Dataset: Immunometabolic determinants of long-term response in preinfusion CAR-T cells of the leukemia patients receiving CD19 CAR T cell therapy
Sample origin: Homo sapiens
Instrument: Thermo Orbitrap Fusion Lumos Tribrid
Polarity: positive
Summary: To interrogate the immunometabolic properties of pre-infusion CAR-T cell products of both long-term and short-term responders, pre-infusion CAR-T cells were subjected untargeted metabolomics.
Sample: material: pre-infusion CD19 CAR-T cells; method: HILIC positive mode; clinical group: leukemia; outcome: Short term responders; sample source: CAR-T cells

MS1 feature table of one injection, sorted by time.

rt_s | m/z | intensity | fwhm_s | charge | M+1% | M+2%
50 | 207.1493 | 8.4e4 | 4 | - | - | -
51 | 590.4264 | 8.5e5 | 3 | 1 | 34 | -
51 | 391.2034 | 7.4e5 | 3 | 1 | 30 | -
51 | 776.5147 | 5.6e5 | 4 | 1 | 45 | -
51 | 573.3997 | 2.8e5 | 3 | - | - | -
51 | 522.3058 | 2.6e5 | 2 | - | - | -
51 | 720.3015 | 2.1e5 | 3 | - | - | -
51 | 182.1653 | 1.5e5 | 27 | - | - | -
51 | 429.3727 | 1.1e5 | 4 | - | - | -
51 | 173.1285 | 1.1e5 | 32 | - | - | -
52 | 96.0555 | 3.2e5 | 5 | - | - | -
52 | 76.0392 | 2.9e5 | 5 | - | - | -
52 | 175.0978 | 2.4e5 | 15 | - | - | -
52 | 762.4993 | 1.9e5 | 3 | - | - | -
52 | 217.1196 | 1.3e5 | 10 | - | - | -
52 | 152.0818 | 1.2e5 | 10 | - | - | -
52 | 122.0713 | 9.1e5 | 2 | - | - | -
52 | 559.3840 | 5.1e5 | 3 | - | - | -
52 | 136.0869 | 5.1e5 | 8 | - | - | -
52 | 161.0821 | 4.8e5 | 12 | - | - | -
52 | 112.0868 | 4.1e5 | 5 | - | - | -
52 | 179.0928 | 3.8e5 | 5 | - | - | -
52 | 138.1025 | 3.7e5 | 5 | - | - | -
52 | 96.0681 | 3.6e5 | 4 | - | - | -
52 | 167.0927 | 2.9e5 | 5 | - | - | -
52 | 138.0661 | 2.4e5 | 7 | - | - | -
52 | 121.0637 | 2.4e5 | 5 | - | - | -
52 | 664.5098 | 2.1e5 | 3 | - | - | -
52 | 635.4892 | 1.3e5 | 3 | - | - | -
52 | 700.3740 | 1.3e5 | 3 | - | - | -
52 | 181.1084 | 1.2e5 | 10 | - | - | -
53 | 525.1801 | 6.4e5 | 3 | 1 | 25 | -
53 | 429.2484 | 6.3e5 | 3 | - | - | -
53 | 341.2686 | 6.3e5 | 4 | - | - | -
53 | 683.3467 | 5.9e5 | 3 | 1 | 40 | -
53 | 446.2749 | 5.0e5 | 3 | - | - | -
53 | 178.2859 | 5.0e5 | 7 | - | - | -
53 | 632.3641 | 4.4e5 | 3 | - | - | -
53 | 98.9841 | 4.4e5 | 4 | - | - | -
53 | 690.4573 | 4.3e5 | 3 | - | - | -
